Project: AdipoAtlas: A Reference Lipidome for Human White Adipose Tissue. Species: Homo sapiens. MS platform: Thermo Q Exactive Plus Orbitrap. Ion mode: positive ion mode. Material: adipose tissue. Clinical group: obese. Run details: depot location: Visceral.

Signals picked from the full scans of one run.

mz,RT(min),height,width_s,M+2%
141.000,29.03,2.7e6,5,-
118.065,29.03,2.0e6,4,-
214.085,29.03,7.4e5,11,-
214.095,29.04,5.8e5,20,-
149.023,29.07,6.2e5,14,-
141.000,29.08,2.5e6,4,-
105.954,29.08,1.4e6,4,-
141.000,29.14,2.4e6,5,-
118.065,29.16,2.1e6,13,-
145.986,29.17,9.5e5,4,-
214.084,29.17,6.4e5,10,-
105.954,29.20,1.3e6,4,-
226.951,29.22,5.4e5,66,-
141.000,29.24,2.7e6,5,-
214.084,29.24,8.7e5,6,-
171.149,29.25,4.9e5,7,-
103.956,29.26,3.0e6,6,-
125.986,29.27,1.7e6,5,-
158.154,29.27,4.9e5,104,-
103.956,29.29,2.8e6,5,-
141.000,29.31,2.6e6,6,-
118.065,29.31,2.2e6,5,-
214.084,29.31,7.6e5,8,-
288.922,29.37,7.6e5,76,-
125.986,29.38,1.7e6,27,-
103.956,29.40,2.8e6,4,-
118.065,29.40,2.1e6,16,-
100.076,29.42,5.3e6,3,-
167.013,29.42,1.1e6,7,-
171.149,29.43,5.1e5,7,-
214.085,29.44,7.0e5,11,-
149.023,29.45,5.8e5,13,-
100.076,29.49,5.1e6,3,-
103.956,29.50,2.6e6,6,-
149.023,29.50,5.6e5,8,-
167.013,29.53,1.2e6,23,-
114.092,29.53,9.5e5,63,-
210.058,29.53,7.3e5,8,-
100.076,29.54,4.9e6,2,-
123.965,29.55,6.3e5,24,-
214.084,29.57,7.6e5,10,-
210.058,29.66,7.0e5,11,-
171.149,29.66,5.2e5,16,-
118.065,29.68,2.1e6,7,-
103.956,29.69,2.2e6,8,-
215.089,29.69,7.8e5,62,-
141.000,29.70,2.8e6,10,-
177.055,29.71,5.2e5,52,-
100.076,29.74,5.3e6,4,-
118.065,29.74,2.0e6,3,-
103.956,29.75,2.2e6,6,-
149.023,29.80,5.6e5,15,-
100.076,29.82,5.5e6,7,-
118.065,29.88,2.1e6,10,-
214.084,29.88,6.6e5,12,-
105.954,29.88,9.7e5,9,-
149.023,29.88,5.2e5,3,-
100.076,29.91,5.7e6,5,-
103.956,29.93,2.1e6,6,-
177.055,29.93,5.1e5,9,-
105.954,29.94,8.9e5,3,-
125.986,29.95,1.7e6,23,-
171.149,29.95,5.3e5,15,-
100.076,29.96,5.7e6,2,-
149.023,29.97,5.5e5,15,-
226.951,29.97,5.4e5,40,-
177.055,30.00,4.9e5,8,-
118.065,30.01,2.1e6,5,-
288.922,30.01,7.7e5,36,-
103.956,30.01,2.0e6,7,-
105.954,30.01,9.2e5,9,-
214.084,30.06,6.9e5,10,-
123.965,30.06,5.4e5,59,-
100.076,30.09,5.0e6,4,-
103.956,30.11,2.1e6,2,-
105.954,30.11,9.1e5,8,-
214.095,30.12,6.8e5,29,-
103.956,30.14,1.9e6,8,-
177.055,30.14,4.9e5,17,-
214.084,30.18,6.7e5,6,-
199.189,30.19,1.4e6,3,-
100.076,30.20,5.2e6,4,-
216.085,30.20,4.3e6,10,-
118.065,30.20,2.1e6,14,-
164.921,30.20,5.2e5,59,-
171.149,30.21,5.0e5,4,-
101.079,30.23,5.1e5,3,-
125.986,30.24,1.7e6,9,-
149.023,30.25,5.3e5,4,-
105.954,30.27,8.6e5,3,-
103.956,30.27,1.8e6,5,-
114.092,30.28,8.4e5,10,-
171.149,30.29,5.1e5,11,-
167.013,30.30,9.9e5,18,-
141.000,30.33,2.6e6,3,-
118.065,30.33,2.1e6,9,-
100.076,30.35,5.2e6,9,-
103.956,30.35,1.8e6,4,-
214.084,30.36,7.9e5,6,-
141.000,30.39,2.6e6,3,-
103.956,30.40,1.8e6,8,-
212.074,30.40,1.4e6,44,-
217.089,30.40,5.6e5,39,-
149.023,30.40,5.3e5,8,-
214.084,30.42,6.5e5,7,-
105.954,30.43,8.1e5,5,-
125.986,30.44,1.6e6,8,-
100.076,30.46,5.1e6,3,-
141.000,30.47,2.5e6,4,-
118.065,30.47,2.0e6,4,-
100.076,30.49,5.4e6,3,-
167.013,30.50,9.9e5,12,-
146.980,30.51,5.7e6,3,-
102.092,30.51,1.7e6,13,-
149.023,30.51,5.7e5,7,-
141.000,30.53,2.8e6,6,-
214.084,30.53,8.1e5,18,-
105.954,30.53,7.8e5,4,-
199.189,30.54,1.2e6,2,-
103.956,30.55,1.8e6,7,-
226.951,30.58,5.7e5,31,-
149.023,30.58,5.6e5,3,-
167.013,30.61,1.0e6,5,-
114.092,30.62,8.2e5,13,-
118.065,30.63,2.1e6,12,-
141.000,30.64,2.6e6,4,-
105.954,30.64,8.0e5,10,-
125.986,30.65,1.7e6,13,-
149.023,30.65,5.8e5,10,-
102.092,30.65,2.1e6,5,-
210.058,30.65,7.3e5,177,-
103.956,30.66,1.8e6,4,-
199.189,30.69,1.3e6,2,-
100.076,30.70,5.5e6,4,-
141.000,30.71,2.4e6,3,-
102.092,30.72,2.1e6,13,-
105.954,30.73,7.5e5,2,-
100.076,30.77,5.6e6,19,-
103.956,30.78,1.7e6,5,-
177.055,30.78,5.4e5,40,-
125.986,30.79,1.6e6,6,-
214.085,30.81,6.3e5,4,-
103.956,30.82,1.6e6,3,-
105.954,30.84,7.3e5,3,-
146.980,30.87,5.8e6,7,-
103.956,30.87,1.7e6,6,-
121.966,30.87,1.0e6,15,-
118.065,30.88,2.1e6,4,-
214.084,30.88,7.7e5,8,-
288.922,30.92,7.7e5,110,-
216.085,30.93,4.9e6,36,-
118.065,30.93,2.2e6,7,-
215.089,30.93,7.1e5,90,-
146.980,30.96,5.8e6,3,-
103.956,30.96,1.6e6,2,-
214.084,30.97,6.5e5,8,-
226.951,30.97,5.4e5,22,-
167.013,30.98,1.1e6,33,-
125.986,31.01,1.7e6,11,-
103.956,31.01,1.5e6,4,-
101.080,31.01,5.0e5,15,-
214.084,31.05,8.0e5,7,-
103.956,31.06,1.6e6,4,-
102.092,31.07,1.9e6,12,-
121.966,31.08,1.0e6,19,-
118.065,31.09,2.1e6,9,-
212.074,31.09,1.4e6,13,-
214.084,31.09,8.1e5,6,-
105.954,31.09,7.5e5,13,-
217.089,31.09,5.6e5,59,-
125.986,31.10,1.6e6,6,-
149.023,31.10,5.8e5,33,-
100.076,31.12,5.8e6,10,-
103.956,31.14,1.6e6,4,-
214.095,31.15,7.8e5,70,-
171.149,31.16,5.3e5,61,-
114.092,31.17,7.8e5,8,-
125.986,31.18,1.6e6,5,-
102.092,31.18,1.2e6,5,-
216.085,31.20,4.7e6,29,-
141.000,31.20,2.6e6,10,-
118.065,31.20,2.0e6,3,-
123.965,31.20,4.9e5,22,-
118.065,31.25,2.1e6,5,-
141.000,31.26,2.6e6,5,-
125.986,31.26,1.6e6,3,-
214.084,31.26,8.4e5,14,-
114.092,31.27,8.1e5,12,-
146.980,31.28,5.7e6,7,-
102.092,31.28,1.8e6,7,-
199.189,31.29,1.3e6,4,-
118.065,31.33,2.1e6,4,-
105.954,31.33,6.5e5,5,-
146.980,31.36,5.6e6,5,-
149.023,31.36,5.4e5,7,-
141.000,31.37,2.5e6,11,-
118.065,31.38,2.1e6,11,-
226.951,31.38,5.7e5,29,-
105.954,31.40,6.7e5,3,-
214.084,31.40,6.6e5,6,-
103.956,31.41,1.6e6,8,-
121.966,31.41,9.2e5,60,-
100.076,31.43,5.6e6,4,-
125.986,31.45,1.7e6,6,-
216.085,31.47,4.5e6,13,-
199.189,31.47,1.3e6,2,-
167.013,31.48,1.0e6,20,-
146.980,31.50,5.4e6,3,-
141.000,31.56,2.5e6,9,-
103.956,31.56,1.5e6,3,-
118.065,31.57,2.0e6,3,-
215.089,31.57,6.8e5,19,-
146.980,31.58,5.5e6,6,-
149.023,31.58,5.8e5,26,-
118.065,31.66,2.0e6,6,-
103.956,31.66,1.6e6,7,-
105.954,31.66,7.0e5,9,-
214.084,31.66,6.5e5,19,-
226.951,31.66,5.3e5,30,-
146.980,31.68,5.3e6,3,-
100.076,31.69,5.1e6,2,-
171.149,31.69,5.2e5,16,-
102.092,31.70,2.2e6,25,-
114.092,31.71,8.4e5,30,-
100.076,31.72,5.6e6,4,-
167.013,31.72,1.0e6,13,-
146.980,31.73,5.3e6,6,-
118.065,31.76,2.0e6,5,-
100.076,31.79,5.1e6,4,-
102.092,31.79,1.7e6,4,-
214.084,31.80,6.6e5,10,-
103.956,31.80,1.3e6,3,-
125.986,31.83,1.6e6,11,-
100.076,31.84,5.7e6,3,-
146.980,31.84,5.3e6,3,-
118.065,31.86,2.0e6,2,-
105.954,31.86,7.0e5,6,-
141.000,31.87,2.7e6,12,-
215.089,31.87,6.5e5,13,-
214.095,31.87,6.5e5,43,-
105.954,31.89,7.1e5,8,-
102.092,31.93,2.0e6,11,-
125.986,31.95,1.6e6,4,-
103.956,31.95,1.5e6,2,-
214.084,31.95,7.1e5,11,-
215.089,31.95,6.6e5,10,-
149.023,31.95,5.6e5,17,-
167.013,31.97,1.1e6,34,-
103.956,31.99,1.3e6,3,-
100.076,32.02,5.8e6,16,-
146.980,32.03,5.1e6,11,-
118.065,32.03,2.0e6,3,-
125.986,32.04,1.6e6,6,-
171.149,32.04,5.2e5,13,-
141.000,32.05,2.5e6,4,-
105.954,32.06,6.1e5,12,-
199.189,32.08,1.4e6,2,-
212.074,32.12,1.4e6,92,-
177.055,32.12,5.2e5,34,-
141.000,32.13,2.6e6,5,-
118.065,32.15,2.0e6,5,-
103.956,32.15,1.5e6,11,-
199.189,32.17,1.5e6,58,-
101.080,32.17,5.7e5,12,-
171.149,32.17,5.5e5,4,-
146.980,32.19,5.1e6,7,-
214.085,32.20,5.7e5,4,-
214.084,32.21,6.6e5,13,-
214.095,32.21,6.3e5,12,-
118.065,32.24,2.1e6,3,-
149.023,32.24,5.6e5,23,-
105.954,32.24,7.0e5,5,-
121.966,32.25,8.5e5,2,-
118.065,32.27,2.1e6,5,-
146.980,32.29,5.1e6,3,-
105.954,32.32,6.4e5,5,-
121.966,32.33,8.5e5,6,-
214.085,32.33,6.5e5,3,-
226.951,32.33,5.6e5,20,-
171.149,32.35,6.1e5,4,-
146.980,32.36,5.0e6,7,-
167.013,32.36,1.1e6,18,-
114.092,32.36,8.7e5,33,-
100.076,32.40,4.9e6,4,-
103.956,32.41,1.3e6,3,-
125.986,32.43,1.6e6,24,-
145.986,32.44,5.3e5,19,-
118.065,32.44,2.1e6,20,-
214.084,32.44,7.0e5,15,-
226.951,32.44,5.5e5,9,-
105.954,32.45,6.0e5,6,-
125.986,32.48,1.6e6,3,-
121.966,32.50,8.4e5,13,-
146.980,32.50,5.1e6,2,-
141.000,32.50,2.6e6,4,-
101.080,32.52,4.9e5,4,-
146.980,32.54,5.2e6,2,-
101.080,32.54,4.9e5,3,-
100.076,32.56,5.5e6,3,-
141.000,32.60,2.6e6,3,-
121.966,32.60,7.3e5,4,-
214.085,32.60,6.6e5,5,-
100.076,32.61,5.0e6,2,-
114.092,32.61,8.6e5,42,-
103.956,32.65,1.4e6,11,-
146.980,32.66,5.2e6,7,-
121.966,32.66,8.6e5,5,-
105.954,32.66,6.7e5,12,-
145.986,32.66,5.2e5,31,-
100.076,32.67,5.2e6,4,-
141.000,32.67,2.6e6,5,-
125.986,32.68,1.7e6,14,-
214.084,32.68,6.4e5,5,-
171.149,32.70,5.0e5,5,-
118.065,32.73,2.2e6,5,-
121.966,32.73,8.4e5,11,-
105.954,32.74,6.2e5,10,-
149.023,32.74,6.1e5,21,-
100.076,32.75,5.6e6,7,-
226.951,32.76,5.5e5,9,-
125.986,32.77,1.5e6,3,-
103.956,32.79,1.4e6,10,-
214.084,32.79,7.5e5,10,-
118.065,32.82,2.1e6,11,-
226.951,32.85,5.2e5,6,-
100.076,32.86,4.9e6,2,-
146.980,32.86,4.9e6,3,-
214.084,32.89,6.4e5,6,-
171.149,32.90,5.5e5,23,-
100.076,32.91,5.4e6,8,-
146.980,32.92,4.5e6,4,-
100.076,32.93,4.9e6,2,-
214.084,32.94,6.1e5,7,-
125.986,32.95,1.6e6,32,-
103.956,32.95,1.4e6,5,-
141.000,32.96,2.7e6,5,-
214.095,32.96,6.4e5,57,-
105.954,32.97,6.3e5,8,-
149.023,32.99,5.4e5,8,-
214.084,33.00,6.6e5,11,-
210.058,33.01,6.9e5,34,-
100.076,33.02,5.8e6,5,-
146.980,33.04,5.0e6,2,-
226.951,33.05,5.4e5,5,-
149.023,33.06,5.8e5,2,-
100.076,33.08,5.7e6,6,-
146.980,33.08,5.0e6,13,-
103.956,33.08,1.3e6,7,-
214.084,33.14,7.2e5,5,-
141.000,33.15,2.6e6,8,-
103.956,33.15,1.5e6,6,-
105.954,33.16,6.0e5,7,-
118.065,33.18,2.1e6,6,-
214.084,33.18,7.3e5,5,-
177.055,33.20,5.0e5,19,-
214.085,33.20,7.4e5,5,-
215.089,33.20,7.2e5,71,-
199.189,33.23,1.2e6,2,-
226.951,33.24,5.8e5,33,-
171.149,33.24,5.5e5,13,-
141.000,33.26,2.5e6,3,-
103.956,33.26,1.4e6,2,-
214.084,33.26,7.0e5,4,-
118.065,33.27,2.1e6,6,-
100.076,33.28,5.2e6,2,-
214.084,33.30,8.3e5,4,-
100.076,33.31,5.6e6,2,-
114.092,33.31,8.4e5,12,-
100.076,33.33,5.5e6,4,-
141.000,33.35,2.6e6,6,-
105.954,33.38,6.0e5,9,-
141.000,33.39,2.6e6,2,-
149.023,33.39,6.6e5,30,-
103.956,33.39,1.3e6,8,-
121.966,33.39,7.9e5,29,-
214.095,33.39,6.8e5,26,-
118.065,33.44,1.9e6,3,-
146.980,33.48,4.9e6,9,-
171.149,33.48,5.3e5,19,-
103.956,33.50,1.4e6,12,-
121.966,33.50,8.4e5,9,-
125.986,33.51,1.6e6,30,-
214.084,33.52,6.5e5,8,-
105.954,33.52,6.3e5,13,-
118.065,33.54,2.1e6,9,-
214.095,33.55,5.6e5,13,-
100.076,33.57,5.4e6,6,-
149.023,33.59,6.0e5,3,-
177.055,33.59,4.9e5,38,-
121.966,33.61,7.1e5,5,-
105.954,33.64,6.0e5,3,-
167.013,33.65,9.7e5,11,-
149.023,33.65,5.9e5,4,-
145.986,33.65,5.1e5,21,-
214.085,33.66,5.2e5,9,-
100.076,33.67,5.4e6,7,-
103.956,33.68,1.4e6,7,-
214.084,33.68,7.0e5,10,-
105.954,33.68,5.0e5,2,-
171.149,33.70,5.0e5,8,-
